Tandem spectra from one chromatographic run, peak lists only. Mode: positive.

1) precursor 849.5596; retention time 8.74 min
90.978   4%
226.955   7%
814.551   6%
815.050   6%
815.564   100%
816.065   60%
816.566   24%
817.065   20%
846.601   4%
849.555   5%

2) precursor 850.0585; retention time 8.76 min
90.981   4%
226.953   9%
805.532   3%
814.557   7%
815.069   6%
815.473   4%
815.563   100%
816.064   91%
816.566   44%
817.067   12%
817.548   4%
846.538   4%
850.060   6%

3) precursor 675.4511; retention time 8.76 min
90.977   7%
99.080   5%
157.123   6%
177.118   8%
200.957   8%
337.105   17%
338.101   5%
365.140   31%
366.138   4%
472.928   5%
652.959   6%
672.973   7%
673.486   13%
675.451   100%

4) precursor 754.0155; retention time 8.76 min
87.045   92%
88.051   14%
184.884   14%
226.949   16%
337.105   85%
338.108   19%
429.284   14%
475.292   15%
733.499   19%
734.005   42%
734.496   24%
750.501   23%
751.510   21%
754.013   100%

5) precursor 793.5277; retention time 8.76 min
108.085   10%
117.089   20%
175.134   22%
184.889   15%
226.952   25%
233.176   16%
456.835   9%
660.805   11%
756.490   48%
756.992   51%
757.494   22%
757.952   15%
791.571   15%
793.531   100%

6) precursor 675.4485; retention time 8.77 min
87.045   4%
206.142   4%
215.172   4%
226.951   5%
337.103   17%
338.105   4%
365.134   25%
366.149   4%
572.747   3%
647.620   3%
652.450   6%
672.977   6%
673.485   7%
675.450   100%

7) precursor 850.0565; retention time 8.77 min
226.947   8%
814.569   8%
815.059   10%
815.560   100%
816.065   72%
816.563   34%
817.061   14%
817.512   3%
817.564   6%

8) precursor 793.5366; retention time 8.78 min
87.045   14%
108.085   10%
117.089   22%
175.132   32%
226.949   26%
233.173   18%
262.201   16%
291.218   19%
756.496   37%
757.001   30%
757.495   30%
757.995   14%
791.566   16%
793.531   100%

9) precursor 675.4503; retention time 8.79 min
158.963   2%
206.139   3%
284.811   2%
284.843   2%
303.984   2%
320.869   2%
337.108   10%
365.137   20%
429.289   2%
631.423   2%
672.462   3%
672.981   3%
673.463   10%
675.450   100%

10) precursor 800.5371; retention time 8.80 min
117.093   6%
186.122   5%
215.145   4%
244.171   8%
273.185   6%
302.208   5%
447.285   5%
505.327   6%
679.460   8%
777.535   7%
778.025   6%
796.553   5%
798.062   5%
800.538   100%

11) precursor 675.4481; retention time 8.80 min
157.123   8%
200.952   5%
226.948   4%
255.155   4%
337.104   23%
365.137   48%
366.144   5%
498.915   5%
630.999   4%
652.948   6%
672.965   10%
673.457   5%
673.522   6%
675.448   100%

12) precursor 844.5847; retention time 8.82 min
226.952   7%
365.138   23%
795.549   8%
814.562   10%
815.565   48%
816.063   27%
816.564   13%
840.905   14%
841.230   13%
841.580   13%
841.923   13%
842.087   10%
842.582   11%
844.578   100%

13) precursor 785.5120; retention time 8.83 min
87.044   9%
184.889   3%
203.128   5%
226.955   10%
261.171   3%
365.133   3%
661.463   3%
762.519   6%
763.002   7%
763.830   5%
781.566   3%
783.031   13%
783.544   14%
785.518   100%

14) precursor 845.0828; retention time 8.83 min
365.135   7%
366.138   5%
814.541   8%
815.066   7%
815.564   30%
816.070   19%
816.533   4%
841.224   8%
841.571   6%
842.128   5%
842.248   5%
842.607   5%
843.574   12%
845.088   100%

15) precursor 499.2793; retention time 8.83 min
90.977   11%
154.873   7%
158.965   52%
200.963   11%
226.950   100%
252.875   7%
294.918   7%
320.870   17%
344.774   7%
362.928   11%
496.339   12%
496.839   10%
497.306   11%
497.582   7%

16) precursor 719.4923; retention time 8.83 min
177.117   5%
184.884   5%
195.986   6%
203.125   5%
226.950   13%
246.152   5%
263.202   7%
337.113   5%
389.799   6%
477.267   5%
582.488   6%
667.461   6%
717.503   10%
719.495   100%

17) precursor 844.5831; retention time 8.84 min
117.092   3%
216.925   3%
226.950   3%
365.136   6%
814.550   3%
815.570   9%
816.046   4%
816.091   2%
822.563   2%
840.896   3%
841.228   5%
841.578   5%
842.604   8%
844.583   100%

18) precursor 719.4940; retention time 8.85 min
87.043   4%
190.927   4%
252.873   5%
307.290   4%
458.092   4%
475.286   4%
510.331   4%
664.108   4%
676.190   4%
715.786   4%
716.767   10%
717.026   11%
717.514   5%
719.492   100%

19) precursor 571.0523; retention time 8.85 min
91.983   4%
115.078   5%
184.891   6%
242.143   4%
247.827   6%
305.148   5%
337.107   6%
516.185   6%
566.164   5%
568.376   6%
568.558   8%
569.444   10%
569.515   8%
571.054   100%

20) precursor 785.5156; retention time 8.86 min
87.045   4%
200.123   1%
226.948   2%
733.491   1%
762.514   4%
763.015   2%
763.511   5%
764.173   1%
764.519   2%
782.517   1%
782.931   1%
783.039   13%
783.538   13%
785.515   100%

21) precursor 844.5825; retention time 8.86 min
226.950   2%
365.136   2%
762.503   1%
795.539   1%
815.556   3%
816.060   2%
819.619   1%
840.901   2%
841.575   3%
841.903   2%
842.109   4%
842.244   1%
842.604   5%
844.584   100%

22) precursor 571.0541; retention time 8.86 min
81.068   4%
87.048   4%
90.977   4%
175.130   4%
184.888   7%
197.124   5%
200.955   7%
226.961   7%
247.845   3%
252.876   6%
284.979   3%
331.237   3%
469.321   3%
571.055   100%

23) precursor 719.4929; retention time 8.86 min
158.963   6%
184.888   6%
206.138   5%
226.949   8%
252.880   3%
337.107   4%
378.819   3%
682.433   3%
698.478   3%
715.534   4%
716.812   4%
717.021   4%
717.532   6%
719.493   100%

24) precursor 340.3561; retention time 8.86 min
88.077   3%
93.075   3%
101.080   5%
102.092   3%
121.102   3%
128.106   4%
163.067   4%
208.182   3%
240.976   3%
242.135   4%
283.215   5%
338.110   47%
338.336   3%
340.358   100%

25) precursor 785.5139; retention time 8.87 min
87.045   4%
200.125   1%
226.951   2%
258.164   1%
713.477   1%
733.492   1%
734.001   1%
762.512   3%
763.015   2%
763.510   2%
764.863   1%
783.038   12%
783.540   12%
785.515   100%

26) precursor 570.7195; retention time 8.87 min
90.976   4%
175.137   2%
186.121   3%
200.951   3%
226.948   6%
247.830   4%
312.311   2%
313.193   3%
466.289   2%
505.330   2%
527.355   3%
533.806   2%
564.376   3%
570.719   100%

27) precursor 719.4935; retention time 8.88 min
81.033   3%
184.888   3%
226.951   7%
304.072   2%
327.218   2%
365.204   2%
399.289   2%
446.338   2%
662.423   2%
698.487   2%
717.036   2%
717.454   3%
717.510   8%
719.496   100%

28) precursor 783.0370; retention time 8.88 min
87.044   54%
184.888   21%
200.117   18%
733.491   16%
739.512   24%
762.512   98%
763.009   58%
763.528   53%
763.846   15%
764.021   32%
779.523   19%
780.495   16%
781.069   25%
783.041   100%

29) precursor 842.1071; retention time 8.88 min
175.131   20%
226.947   21%
244.168   30%
371.242   18%
389.248   35%
447.290   33%
505.334   24%
679.467   30%
735.492   19%
756.495   19%
795.547   42%
796.554   23%
833.599   25%
842.110   100%

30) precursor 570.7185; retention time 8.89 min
81.031   2%
117.089   3%
175.132   1%
186.113   1%
215.148   2%
226.949   1%
234.180   1%
267.180   2%
331.212   1%
560.918   1%
563.227   1%
565.841   1%
567.352   2%
570.719   100%

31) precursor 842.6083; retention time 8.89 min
81.031   18%
117.089   14%
157.121   16%
158.964   24%
175.133   13%
226.951   38%
389.248   18%
564.379   14%
621.422   14%
622.414   14%
679.458   15%
795.542   25%
834.582   13%
842.608   100%

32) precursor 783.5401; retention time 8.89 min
81.033   26%
87.045   89%
203.128   26%
226.948   27%
733.500   32%
734.000   18%
760.198   17%
762.508   92%
763.016   88%
763.512   81%
763.846   43%
779.527   28%
781.050   22%
783.538   100%

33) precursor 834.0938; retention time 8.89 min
117.090   39%
157.122   50%
175.133   34%
186.121   56%
215.147   27%
226.951   100%
244.170   36%
302.206   38%
389.268   28%
447.292   35%
505.342   55%
621.416   38%
679.459   38%
801.047   32%

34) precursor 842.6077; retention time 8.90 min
117.092   19%
175.132   21%
226.953   19%
233.175   12%
244.166   14%
331.227   13%
445.281   12%
505.329   14%
563.372   14%
621.427   22%
679.462   18%
680.460   13%
840.898   21%
842.608   100%

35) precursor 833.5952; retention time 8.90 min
87.045   36%
117.090   100%
175.133   90%
215.146   51%
226.948   57%
233.174   44%
244.169   64%
273.191   57%
302.206   77%
302.709   52%
331.229   39%
621.438   57%
829.554   50%
830.054   46%

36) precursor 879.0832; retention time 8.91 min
184.890   3%
226.949   10%
365.145   4%
843.581   4%
844.038   4%
844.584   100%
845.086   89%
845.585   53%
846.094   11%
846.582   4%
855.582   3%
879.093   4%

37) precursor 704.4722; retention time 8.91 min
158.965   10%
184.889   6%
216.923   7%
226.949   30%
365.136   25%
430.908   8%
495.259   5%
668.197   5%
669.427   5%
681.469   8%
700.486   6%
701.994   7%
702.502   5%
704.470   100%

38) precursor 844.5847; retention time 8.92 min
117.091   1%
273.189   1%
302.211   1%
505.334   1%
563.376   1%
621.422   1%
679.457   1%
795.545   1%
841.239   1%
841.575   1%
842.104   5%
842.607   5%
844.584   100%

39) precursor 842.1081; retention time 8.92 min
117.091   15%
226.952   27%
233.177   13%
273.169   15%
331.220   15%
389.252   15%
447.293   29%
505.333   27%
563.380   24%
621.417   28%
679.458   20%
737.497   29%
795.554   17%
842.104   100%

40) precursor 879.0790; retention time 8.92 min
843.579   8%
844.069   7%
844.586   100%
845.087   96%
845.517   5%
845.583   37%
846.091   24%
846.592   8%
879.085   6%

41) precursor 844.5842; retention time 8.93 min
186.123   1%
447.298   1%
563.373   1%
621.418   1%
737.502   1%
841.591   1%
842.110   5%
842.610   4%
844.584   100%

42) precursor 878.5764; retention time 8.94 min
226.952   5%
587.540   3%
843.569   10%
844.073   7%
844.584   100%
844.997   3%
845.084   97%
845.433   4%
845.587   55%
846.088   22%
846.595   9%
878.583   5%

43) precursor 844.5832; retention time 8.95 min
505.332   1%
563.375   1%
621.412   1%
679.457   1%
737.499   1%
841.597   1%
842.107   5%
842.606   5%
844.584   100%

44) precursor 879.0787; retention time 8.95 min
843.567   4%
844.091   10%
844.482   3%
844.582   90%
845.086   100%
845.585   41%
846.085   22%
846.589   4%
879.092   5%

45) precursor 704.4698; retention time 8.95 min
157.123   6%
158.965   6%
200.953   5%
226.950   9%
284.815   3%
337.106   4%
365.137   14%
430.917   9%
498.897   3%
681.458   3%
681.492   4%
701.996   5%
702.487   16%
704.468   100%

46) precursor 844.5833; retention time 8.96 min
447.295   1%
505.337   1%
563.378   1%
621.423   1%
679.461   1%
737.504   1%
795.543   1%
841.593   1%
842.101   3%
842.609   5%
844.585   100%

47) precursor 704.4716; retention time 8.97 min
99.081   4%
157.034   4%
158.965   8%
226.951   15%
230.203   4%
365.134   18%
366.145   5%
430.912   9%
498.899   5%
666.441   4%
669.443   7%
701.995   17%
702.510   4%
704.476   100%

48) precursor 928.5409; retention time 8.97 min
226.953   29%
252.876   6%
362.931   7%
365.137   8%
587.550   71%
588.558   30%
619.406   7%
843.566   6%
844.055   12%
844.588   100%
845.085   65%
845.590   41%
846.078   14%
846.576   9%

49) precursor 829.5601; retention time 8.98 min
117.093   9%
186.125   8%
215.144   6%
226.949   7%
302.206   6%
389.255   7%
447.289   7%
563.379   6%
679.465   6%
795.547   8%
806.563   6%
827.079   11%
827.586   6%
829.560   100%

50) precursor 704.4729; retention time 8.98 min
157.118   5%
158.964   6%
226.952   32%
360.997   5%
362.931   9%
365.134   26%
430.919   17%
488.780   5%
681.467   8%
701.391   5%
701.468   18%
701.984   9%
702.538   5%
704.471   100%

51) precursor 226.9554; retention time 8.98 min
90.977   100%
144.099   3%
158.965   44%
159.969   3%
212.139   6%

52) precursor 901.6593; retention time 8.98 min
90.978   5%
226.949   19%
284.818   4%
329.227   4%
362.931   7%
566.910   4%
587.550   100%
588.552   36%
589.566   11%
785.994   4%
814.549   9%
815.041   12%
898.954   5%
899.640   5%

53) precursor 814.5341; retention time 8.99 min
81.031   2%
87.045   5%
158.967   3%
200.126   2%
226.952   5%
258.164   2%
475.286   2%
587.553   2%
785.511   3%
791.527   4%
792.036   6%
812.060   10%
812.550   13%
814.538   100%

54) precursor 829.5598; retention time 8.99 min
115.076   4%
117.090   7%
244.162   6%
273.186   6%
389.249   5%
503.317   4%
621.420   5%
777.532   4%
806.557   7%
807.048   5%
826.570   3%
827.075   7%
827.578   5%
829.559   100%

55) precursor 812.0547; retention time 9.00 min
226.950   13%
313.201   14%
591.383   15%
762.961   15%
768.526   15%
791.532   60%
792.029   87%
792.534   30%
793.026   17%
793.065   14%
808.050   40%
809.050   16%
809.506   16%
812.053   100%

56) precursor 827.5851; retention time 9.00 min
117.089   27%
273.192   25%
505.336   28%
587.549   26%
679.463   24%
777.536   34%
778.035   43%
795.543   23%
806.549   44%
807.060   100%
807.570   35%
823.552   32%
824.543   34%
827.589   34%

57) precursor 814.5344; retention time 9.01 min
87.045   4%
258.167   1%
316.204   1%
337.105   1%
762.509   1%
763.013   2%
763.518   1%
769.031   1%
791.533   5%
792.034   4%
792.535   1%
812.056   9%
812.560   9%
814.535   100%

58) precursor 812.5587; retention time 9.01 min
87.044   58%
249.160   18%
320.862   17%
531.318   25%
647.400   19%
748.011   15%
762.522   28%
763.001   23%
791.533   95%
792.037   98%
792.547   52%
792.743   16%
809.544   17%
812.563   100%

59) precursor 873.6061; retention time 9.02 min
175.137   5%
226.952   17%
362.929   3%
430.929   4%
566.892   4%
844.092   3%
844.585   23%
845.085   13%
845.594   8%
870.601   3%
871.126   4%
871.621   5%
872.054   3%
873.607   100%

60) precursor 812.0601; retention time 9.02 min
87.044   46%
337.107   15%
365.138   13%
587.549   14%
762.519   25%
763.018   17%
768.531   14%
791.481   17%
791.535   100%
792.040   46%
792.529   23%
793.047   19%
808.566   21%
812.061   72%

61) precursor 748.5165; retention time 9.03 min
99.080   4%
226.958   12%
359.106   4%
709.396   5%
727.166   4%
745.186   15%
745.355   5%
745.516   4%
745.573   4%
745.829   5%
746.035   12%
746.168   5%
746.516   5%
748.513   100%

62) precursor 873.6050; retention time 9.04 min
158.963   2%
216.927   2%
226.952   5%
265.963   2%
430.916   2%
563.373   2%
791.531   2%
844.582   7%
845.089   3%
845.581   5%
870.583   2%
871.123   3%
871.630   8%
873.603   100%

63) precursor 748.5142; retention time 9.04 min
99.084   3%
157.122   6%
226.952   8%
377.938   3%
445.300   3%
727.493   7%
728.007   5%
744.856   4%
745.191   3%
746.022   3%
746.178   3%
746.516   7%
746.562   7%
748.517   100%

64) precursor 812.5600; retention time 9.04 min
87.046   31%
226.948   11%
337.103   14%
365.132   13%
417.246   15%
643.435   11%
762.511   12%
768.524   12%
791.533   71%
792.035   100%
792.540   40%
793.038   18%
793.542   15%
812.552   98%

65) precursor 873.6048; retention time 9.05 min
117.091   2%
158.962   1%
226.951   4%
390.260   1%
430.911   2%
563.373   1%
566.895   1%
679.462   1%
844.584   4%
845.080   1%
870.638   1%
871.125   9%
871.627   7%
873.604   100%

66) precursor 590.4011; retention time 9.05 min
587.549   100%
588.553   43%
590.400   61%

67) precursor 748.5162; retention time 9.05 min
87.045   3%
99.079   3%
158.968   5%
226.951   5%
236.031   3%
308.996   2%
682.717   2%
744.830   5%
745.166   3%
745.468   3%
745.522   5%
746.037   10%
746.541   6%
748.514   100%

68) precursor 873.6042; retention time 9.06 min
117.090   1%
226.952   2%
273.169   1%
447.290   1%
498.903   1%
561.354   1%
566.897   1%
621.409   1%
679.465   1%
844.593   2%
871.129   5%
871.533   1%
871.632   7%
873.604   100%

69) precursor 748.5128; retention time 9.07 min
99.082   3%
184.888   3%
226.947   5%
329.251   2%
447.893   2%
727.482   3%
744.496   3%
744.827   5%
745.174   4%
745.831   4%
746.036   7%
746.167   6%
746.510   10%
748.514   100%

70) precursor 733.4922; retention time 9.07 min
99.084   5%
158.961   11%
184.890   9%
185.890   4%
226.950   21%
252.878   5%
362.919   5%
430.911   11%
498.907   5%
711.005   14%
731.011   10%
731.481   10%
731.526   5%
733.491   100%

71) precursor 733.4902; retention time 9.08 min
81.031   3%
90.977   4%
158.961   9%
226.953   14%
352.261   4%
430.907   6%
689.475   4%
690.459   3%
710.490   9%
712.477   5%
730.502   5%
731.016   6%
731.520   11%
733.493   100%

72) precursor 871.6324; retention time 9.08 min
99.081   18%
158.962   19%
175.135   24%
226.950   55%
371.239   19%
447.290   24%
561.356   23%
563.377   28%
621.414   26%
679.463   22%
737.509   21%
853.588   18%
868.568   24%
871.628   100%

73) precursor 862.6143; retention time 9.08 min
99.082   25%
117.091   51%
186.125   40%
226.953   51%
244.165   26%
252.878   22%
273.187   28%
302.206   57%
389.247   23%
505.341   33%
563.377   36%
858.581   82%
859.083   100%
859.579   45%

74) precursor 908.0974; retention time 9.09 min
226.954   16%
431.907   5%
505.360   4%
563.367   4%
566.909   4%
872.587   8%
873.098   20%
873.607   87%
874.103   100%
874.513   5%
874.618   35%
875.109   11%
875.616   4%
908.103   5%

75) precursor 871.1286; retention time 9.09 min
175.134   12%
226.953   14%
273.186   9%
331.231   11%
430.914   10%
447.294   10%
505.334   14%
563.380   9%
621.422   12%
679.464   13%
737.509   15%
853.592   11%
863.114   9%
871.132   100%

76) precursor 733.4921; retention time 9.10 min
90.977   4%
157.120   3%
158.966   10%
177.117   3%
200.102   3%
226.951   21%
235.165   3%
362.928   7%
430.913   6%
710.485   8%
720.696   3%
731.002   4%
731.527   5%
733.493   100%

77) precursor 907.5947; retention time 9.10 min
184.891   4%
200.954   3%
226.951   11%
872.605   8%
873.094   7%
873.119   6%
873.604   100%
874.109   84%
874.254   4%
874.608   63%
875.111   9%
875.610   7%
884.622   3%
905.584   4%

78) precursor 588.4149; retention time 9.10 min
117.091   65%
175.136   57%
184.890   56%
186.122   100%
226.949   62%
244.163   64%
247.828   48%
267.178   52%
313.197   54%
409.263   54%
447.295   53%
505.342   53%
506.334   53%
563.382   82%

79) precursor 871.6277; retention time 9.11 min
117.090   8%
157.122   8%
226.951   13%
233.173   8%
244.167   8%
273.188   8%
389.250   9%
447.297   11%
505.336   8%
621.417   16%
679.467   12%
737.507   14%
853.596   9%
871.628   100%

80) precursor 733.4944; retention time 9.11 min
90.972   4%
157.119   4%
158.962   3%
226.952   12%
362.932   6%
430.915   3%
698.461   2%
710.483   4%
710.991   6%
712.504   3%
731.015   5%
731.509   7%
731.829   10%
733.493   100%

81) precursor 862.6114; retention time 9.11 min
117.091   23%
175.131   22%
215.147   33%
244.165   36%
273.191   41%
389.258   26%
505.341   22%
563.377   23%
621.417   28%
679.454   30%
858.587   90%
859.082   100%
859.581   54%
860.084   44%

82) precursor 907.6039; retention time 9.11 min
158.963   5%
226.952   10%
872.597   11%
873.094   12%
873.606   97%
873.970   4%
874.106   100%
874.516   4%
874.610   47%
875.116   18%
875.609   5%
876.099   4%
904.097   3%
904.608   5%

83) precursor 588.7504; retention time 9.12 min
81.032   48%
175.129   54%
226.946   46%
247.828   51%
248.172   56%
267.178   50%
313.199   82%
352.897   51%
380.257   73%
389.255   73%
447.292   100%
505.329   93%
563.370   63%
575.257   50%

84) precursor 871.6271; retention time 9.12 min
117.092   15%
226.952   15%
331.226   11%
389.251   13%
505.339   22%
563.378   17%
564.380   10%
621.419   18%
679.458   20%
737.504   18%
795.544   8%
862.612   10%
870.104   15%
871.626   100%

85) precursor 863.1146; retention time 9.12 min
101.095   26%
117.090   24%
215.141   22%
226.951   20%
273.188   26%
302.212   23%
505.342   23%
563.378   23%
621.413   36%
679.462   23%
858.583   26%
859.087   100%
859.584   88%
860.084   38%

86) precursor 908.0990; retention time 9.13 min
226.952   5%
362.927   5%
872.599   9%
873.096   5%
873.511   4%
873.603   92%
874.105   100%
874.525   3%
874.612   52%
875.106   18%
908.109   4%

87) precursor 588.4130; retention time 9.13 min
81.031   34%
184.888   43%
186.123   100%
244.167   33%
247.832   42%
286.859   28%
389.252   29%
409.270   34%
447.292   38%
467.307   41%
503.324   37%
505.337   32%
545.376   37%
563.374   46%

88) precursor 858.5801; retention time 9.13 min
117.091   6%
186.123   13%
226.953   8%
273.186   7%
302.207   10%
389.258   9%
447.304   8%
505.345   10%
563.379   7%
621.419   16%
835.582   9%
856.606   7%
856.635   7%
858.579   100%

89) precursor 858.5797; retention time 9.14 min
117.091   9%
186.125   7%
215.146   10%
273.189   9%
302.206   11%
331.223   6%
447.298   8%
563.380   8%
737.493   8%
795.543   8%
835.571   7%
836.077   10%
856.110   9%
858.579   100%

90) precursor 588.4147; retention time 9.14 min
117.089   78%
175.134   43%
215.142   50%
226.954   32%
247.830   100%
267.180   47%
273.186   41%
286.852   32%
302.214   32%
305.872   52%
331.211   59%
447.291   54%
505.334   59%
563.380   42%

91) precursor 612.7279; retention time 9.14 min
226.948   17%
271.269   8%
284.818   8%
337.095   8%
588.413   8%
589.724   12%
590.066   72%
590.403   100%
590.739   53%
591.070   11%
591.102   8%
609.428   9%
609.737   12%
610.080   15%

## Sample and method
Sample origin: Homo sapiens
Acquired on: maXis
Sample: material: feces
Title: Danone fermentation study
